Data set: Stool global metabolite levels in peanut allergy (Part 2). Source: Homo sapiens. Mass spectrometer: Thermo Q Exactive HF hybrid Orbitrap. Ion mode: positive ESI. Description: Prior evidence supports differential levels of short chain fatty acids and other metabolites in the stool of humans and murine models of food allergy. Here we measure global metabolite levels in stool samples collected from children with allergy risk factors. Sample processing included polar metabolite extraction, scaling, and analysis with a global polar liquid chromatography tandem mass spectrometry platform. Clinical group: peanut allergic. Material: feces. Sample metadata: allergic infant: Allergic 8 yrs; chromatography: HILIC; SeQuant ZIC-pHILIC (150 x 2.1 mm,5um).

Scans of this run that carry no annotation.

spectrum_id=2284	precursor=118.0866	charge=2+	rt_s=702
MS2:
101.0602=100;
72.0816=68;
55.0551=60;
56.0504=40;
100.0763=37;
118.0868=18;
83.0499=15;
59.0501=13;
82.0657=4;
107.8782=2;
79.4262=1;
86.8030=1;
96.2272=1;
67.2291=1;
69.9988=1;
70.0032=1;
76.0811=1;
76.1737=1;
86.3612=1;
76.1184=1;
72.9472=1;
79.4212=1;
79.4520=1;
116.4966=1;
70.0462=1;
86.8319=1;
64.4144=1;
104.8872=1
$$$$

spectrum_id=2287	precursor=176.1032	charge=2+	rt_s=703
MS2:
176.1031=100;
130.0975=25;
71.0500=21;
116.0906=21;
70.0659=17;
158.0448=17;
71.0692=12;
159.0855=11;
116.0344=9;
115.0869=9;
158.1007=7;
134.0450=6;
134.0815=5;
130.0504=5;
158.0640=5;
60.0564=5;
158.0812=4;
117.0743=4;
88.0401=4;
85.0481=4;
140.0341=4;
112.0759=4;
116.0707=3;
130.0689=3;
74.0244=3;
84.0451=3;
117.0548=2;
70.0296=2;
98.0241=2;
131.0531=2;
140.0902=2;
55.0186=2;
72.0534=2;
113.0792=1;
86.0241=1;
88.0763=1
$$$$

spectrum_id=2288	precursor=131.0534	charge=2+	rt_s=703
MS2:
85.0483=100;
131.0539=31;
84.0452=26;
85.0292=19;
57.0537=4;
56.0505=3;
57.0343=1;
78.6549=1;
78.6259=1;
85.7924=1;
78.6314=1;
121.7814=1;
82.1612=1
$$$$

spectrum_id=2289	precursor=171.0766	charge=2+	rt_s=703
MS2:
130.0500=100;
84.0451=71;
56.0503=4;
72.0451=3;
100.0761=2;
125.1073=2;
129.1024=2;
89.0716=2
$$$$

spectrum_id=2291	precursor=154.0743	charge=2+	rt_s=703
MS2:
89.0555=100;
136.0638=38;
107.0659=31;
154.0743=15;
60.0574=11;
113.0003=6
$$$$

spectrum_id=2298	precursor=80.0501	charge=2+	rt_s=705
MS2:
80.0502=100;
53.0394=2
$$$$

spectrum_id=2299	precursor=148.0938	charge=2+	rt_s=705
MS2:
84.0451=100;
130.0500=28;
102.0554=24;
56.0503=9;
85.0290=3
$$$$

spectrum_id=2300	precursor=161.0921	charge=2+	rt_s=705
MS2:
90.0556=100;
161.0920=87;
114.0552=66;
143.0813=32;
144.0654=29;
72.0452=15;
73.0291=11;
132.0656=11;
86.0140=5;
132.5832=4;
84.0451=4;
78.6418=4;
85.8191=4;
77.9360=4;
82.0473=4;
78.6941=4;
94.2242=4;
82.0821=3;
85.9076=3;
89.8915=3;
75.3777=3;
78.5513=3;
78.5326=3;
75.2176=3;
72.2247=3;
78.6776=3;
75.2485=3;
85.9459=3;
82.0570=3;
75.2027=3;
78.6724=3;
78.5736=3;
98.8707=3;
86.0680=3;
135.6644=3;
82.0883=3
$$$$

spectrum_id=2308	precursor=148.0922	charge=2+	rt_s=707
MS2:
84.0451=100;
130.0501=33;
102.0555=31;
56.0504=9;
85.0291=1
$$$$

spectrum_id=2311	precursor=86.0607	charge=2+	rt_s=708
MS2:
69.0343=100;
86.0607=51;
68.0503=6;
58.0660=1
$$$$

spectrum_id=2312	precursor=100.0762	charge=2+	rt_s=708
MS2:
56.0504=100;
100.0762=47;
72.0816=13;
82.0657=6;
57.0343=6;
55.0551=3;
83.0862=2;
78.4869=2
$$$$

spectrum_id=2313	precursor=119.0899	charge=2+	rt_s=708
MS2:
102.0635=100;
56.0585=44;
101.0796=35;
57.0537=29;
119.0900=18;
84.0532=18;
56.0504=16;
55.0550=12;
60.0534=8;
101.0604=7;
73.0851=6;
59.0500=5;
83.0694=3;
86.3612=2;
72.0815=2;
132.3945=2;
96.2243=2;
89.5164=1;
54.1265=1;
75.1387=1;
89.5228=1;
107.8787=1;
74.9687=1;
57.1418=1;
64.4129=1;
100.0764=1;
55.4286=1;
54.1239=1;
58.9332=1;
93.6116=1
$$$$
